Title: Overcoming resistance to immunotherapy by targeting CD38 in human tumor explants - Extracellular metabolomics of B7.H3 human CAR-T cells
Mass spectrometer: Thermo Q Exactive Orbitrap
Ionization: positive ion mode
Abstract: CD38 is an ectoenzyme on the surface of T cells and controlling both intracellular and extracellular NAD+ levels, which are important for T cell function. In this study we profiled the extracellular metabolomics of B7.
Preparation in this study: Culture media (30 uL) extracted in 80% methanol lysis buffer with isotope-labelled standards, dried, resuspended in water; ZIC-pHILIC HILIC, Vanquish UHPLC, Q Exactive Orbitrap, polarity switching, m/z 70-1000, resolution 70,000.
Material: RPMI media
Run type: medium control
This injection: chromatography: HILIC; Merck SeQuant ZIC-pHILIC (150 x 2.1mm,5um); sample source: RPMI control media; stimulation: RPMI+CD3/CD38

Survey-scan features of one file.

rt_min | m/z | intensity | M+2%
7.34 | 121.081 | 3.1e6 | -
7.34 | 194.048 | 3.9e5 | -
7.36 | 241.155 | 3.2e6 | -
7.36 | 116.079 | 3.0e6 | -
7.36 | 116.061 | 1.7e6 | -
7.36 | 186.087 | 8.2e5 | -
7.36 | 221.092 | 7.6e5 | -
7.36 | 103.058 | 4.2e5 | -
7.38 | 116.077 | 2.3e6 | -
7.38 | 368.167 | 8.7e5 | -
7.38 | 231.077 | 7.1e5 | -
7.38 | 121.088 | 6.3e5 | -
7.40 | 117.077 | 1.5e6 | -
7.40 | 354.202 | 4.1e5 | -
7.41 | 75.076 | 2.8e6 | -
7.41 | 71.069 | 2.0e6 | -
7.41 | 160.035 | 1.2e6 | -
7.41 | 137.046 | 9.0e5 | -
7.41 | 220.093 | 5.2e5 | -
7.41 | 146.118 | 4.6e5 | -
7.41 | 140.107 | 4.1e5 | -
7.43 | 157.097 | 2.6e6 | -
7.43 | 116.059 | 1.3e6 | -
7.43 | 242.158 | 7.0e5 | -
7.45 | 116.058 | 1.4e6 | -
7.45 | 116.081 | 1.3e6 | -
7.45 | 292.142 | 4.2e5 | -
7.47 | 116.039 | 1.0e6 | -
7.49 | 275.087 | 1.3e6 | -
7.51 | 378.140 | 1.8e6 | -
7.51 | 116.052 | 5.4e5 | -
7.53 | 145.100 | 2.6e6 | -
7.53 | 327.158 | 8.8e5 | -
7.53 | 175.072 | 6.8e5 | -
7.53 | 217.119 | 5.7e5 | -
7.53 | 126.092 | 5.3e5 | -
7.53 | 211.105 | 5.1e5 | -
7.53 | 211.072 | 3.9e5 | -
7.55 | 203.103 | 3.6e6 | -
7.55 | 182.092 | 2.5e6 | -
7.55 | 182.072 | 2.3e6 | -
7.55 | 143.082 | 1.8e6 | -
7.55 | 205.097 | 1.6e6 | -
7.55 | 126.066 | 1.5e6 | -
7.55 | 198.088 | 1.5e6 | -
7.55 | 188.071 | 1.4e6 | -
7.55 | 184.108 | 1.4e6 | -
7.55 | 170.129 | 1.4e6 | -
7.55 | 166.098 | 1.3e6 | -
7.55 | 110.071 | 1.3e6 | -
7.55 | 113.071 | 1.2e6 | -
7.55 | 122.070 | 1.1e6 | -
7.55 | 262.129 | 1.0e6 | -
7.55 | 173.092 | 1.0e6 | -
7.55 | 194.103 | 9.2e5 | -
7.55 | 207.124 | 7.7e5 | -
7.55 | 172.108 | 7.5e5 | -
7.55 | 269.074 | 7.5e5 | -
7.55 | 202.180 | 6.8e5 | -
7.55 | 129.065 | 6.2e5 | -
7.55 | 200.103 | 6.0e5 | -
7.55 | 169.061 | 5.5e5 | -
7.55 | 148.087 | 5.3e5 | -
7.55 | 258.098 | 4.8e5 | -
7.55 | 142.134 | 4.0e5 | -
7.55 | 125.091 | 3.8e5 | -
7.57 | 121.065 | 3.0e6 | -
7.57 | 182.088 | 2.2e6 | -
7.57 | 576.133 | 1.0e6 | -
7.57 | 187.225 | 7.2e5 | -
7.57 | 257.090 | 5.4e5 | -
7.57 | 597.112 | 3.9e5 | -
7.59 | 212.103 | 3.1e6 | -
7.59 | 226.045 | 1.4e6 | -
7.59 | 184.061 | 1.1e6 | -
7.59 | 136.081 | 7.8e5 | -
7.59 | 113.035 | 6.9e5 | -
7.59 | 136.069 | 6.6e5 | -
7.59 | 165.061 | 5.7e5 | -
7.59 | 182.109 | 4.9e5 | -
7.61 | 122.081 | 2.1e6 | -
7.61 | 285.058 | 1.5e6 | -
7.61 | 223.108 | 1.2e6 | -
7.61 | 288.203 | 4.6e5 | -
7.61 | 160.108 | 4.6e5 | -
7.61 | 112.112 | 4.3e5 | -
7.61 | 131.163 | 3.6e5 | -
7.63 | 575.131 | 3.3e6 | -
7.63 | 444.150 | 3.1e6 | -
7.63 | 127.076 | 2.0e6 | -
7.63 | 366.116 | 1.3e6 | -
7.63 | 300.134 | 1.1e6 | -
7.63 | 107.049 | 1.0e6 | -
7.63 | 95.049 | 7.6e5 | -
7.63 | 257.125 | 7.5e5 | -
7.63 | 184.072 | 7.2e5 | -
7.63 | 160.076 | 6.6e5 | -
7.63 | 144.096 | 6.1e5 | -
7.63 | 286.104 | 5.3e5 | -
7.63 | 242.150 | 5.0e5 | -
7.63 | 260.059 | 4.4e5 | -
7.64 | 191.106 | 2.4e6 | -
7.64 | 137.060 | 2.2e6 | -
7.64 | 126.103 | 2.0e6 | -
7.64 | 183.078 | 1.8e6 | -
7.64 | 91.054 | 1.6e6 | -
7.64 | 156.074 | 1.5e6 | -
7.64 | 171.090 | 1.5e6 | -
7.64 | 100.076 | 1.2e6 | -
7.64 | 103.054 | 1.0e6 | -
7.64 | 206.082 | 8.9e5 | -
7.64 | 164.071 | 8.8e5 | -
7.64 | 381.137 | 7.1e5 | -
7.64 | 173.082 | 6.4e5 | -
7.64 | 577.126 | 6.1e5 | -
7.64 | 137.073 | 5.3e5 | -
7.64 | 155.107 | 4.5e5 | -
7.64 | 109.065 | 4.3e5 | -
7.64 | 289.073 | 4.2e5 | -
7.64 | 227.055 | 4.0e5 | -
7.66 | 146.981 | 6.1e5 | -
7.66 | 279.159 | 4.5e5 | -
7.68 | 115.039 | 1.6e6 | -
7.68 | 150.076 | 1.6e6 | -
7.68 | 182.015 | 8.8e5 | -
7.68 | 116.067 | 6.4e5 | -
7.68 | 129.092 | 3.5e5 | -
7.70 | 144.982 | 1.4e6 | -
7.70 | 137.071 | 6.2e5 | -
7.70 | 172.096 | 5.6e5 | -
7.70 | 303.082 | 4.5e5 | -
7.72 | 124.087 | 3.6e6 | -
7.72 | 171.077 | 2.8e6 | -
7.72 | 194.085 | 1.3e6 | -
7.72 | 123.055 | 8.5e5 | -
7.72 | 168.139 | 5.0e5 | -
7.74 | 172.133 | 2.3e6 | -
7.74 | 273.108 | 1.4e6 | -
7.74 | 88.076 | 1.3e6 | -
7.74 | 152.048 | 7.5e5 | -
7.74 | 367.050 | 7.1e5 | -
7.74 | 420.213 | 5.1e5 | -
7.74 | 230.066 | 3.7e5 | -
7.76 | 202.119 | 2.0e6 | -
7.76 | 133.061 | 8.9e5 | -
7.76 | 153.066 | 6.9e5 | -
7.76 | 101.071 | 4.0e5 | -
7.76 | 128.954 | 4.0e5 | -
7.78 | 228.196 | 1.1e6 | -
7.78 | 221.113 | 3.9e5 | -
7.80 | 185.092 | 3.0e6 | -
7.80 | 236.014 | 2.3e6 | -
7.80 | 140.082 | 2.2e6 | -
7.80 | 137.082 | 1.9e6 | -
7.80 | 141.066 | 1.8e6 | -
7.80 | 198.088 | 1.4e6 | -
7.80 | 154.098 | 1.3e6 | -
7.80 | 242.284 | 1.3e6 | -
7.80 | 126.066 | 1.3e6 | -
7.80 | 97.076 | 1.3e6 | -
7.80 | 113.071 | 1.2e6 | -
7.80 | 138.066 | 1.1e6 | -
7.80 | 160.043 | 1.1e6 | -
7.80 | 167.093 | 1.0e6 | -
7.80 | 130.098 | 9.7e5 | -
7.80 | 152.082 | 9.1e5 | -
7.80 | 173.129 | 8.6e5 | -
7.80 | 159.113 | 8.3e5 | -
7.80 | 115.087 | 8.0e5 | -
7.80 | 165.077 | 7.5e5 | -
7.80 | 122.071 | 6.8e5 | -
7.80 | 115.050 | 6.6e5 | -
7.80 | 129.066 | 6.5e5 | -
7.80 | 245.113 | 6.1e5 | -
7.80 | 165.113 | 6.0e5 | -
7.80 | 89.071 | 5.3e5 | -
7.80 | 99.055 | 4.8e5 | -
7.80 | 111.092 | 4.6e5 | -
7.80 | 218.103 | 4.5e5 | -
7.80 | 204.135 | 4.4e5 | -
7.82 | 162.105 | 2.7e6 | -
7.82 | 190.108 | 2.0e6 | -
7.82 | 162.118 | 1.8e6 | -
7.82 | 162.102 | 1.2e6 | -
7.82 | 109.101 | 5.6e5 | -
7.84 | 161.092 | 2.9e6 | -
7.84 | 144.066 | 1.6e6 | -
7.84 | 201.051 | 5.3e5 | -
7.84 | 103.039 | 5.0e5 | -
7.84 | 308.113 | 4.0e5 | -
7.86 | 187.071 | 1.9e6 | -
7.86 | 163.110 | 1.6e6 | -
7.86 | 198.076 | 1.1e6 | -
7.86 | 259.140 | 9.6e5 | -
7.86 | 291.119 | 8.3e5 | -
7.86 | 204.160 | 5.7e5 | -
7.86 | 206.045 | 5.5e5 | -
7.86 | 367.098 | 5.1e5 | -
7.86 | 102.091 | 5.0e5 | -
7.86 | 268.093 | 4.4e5 | -
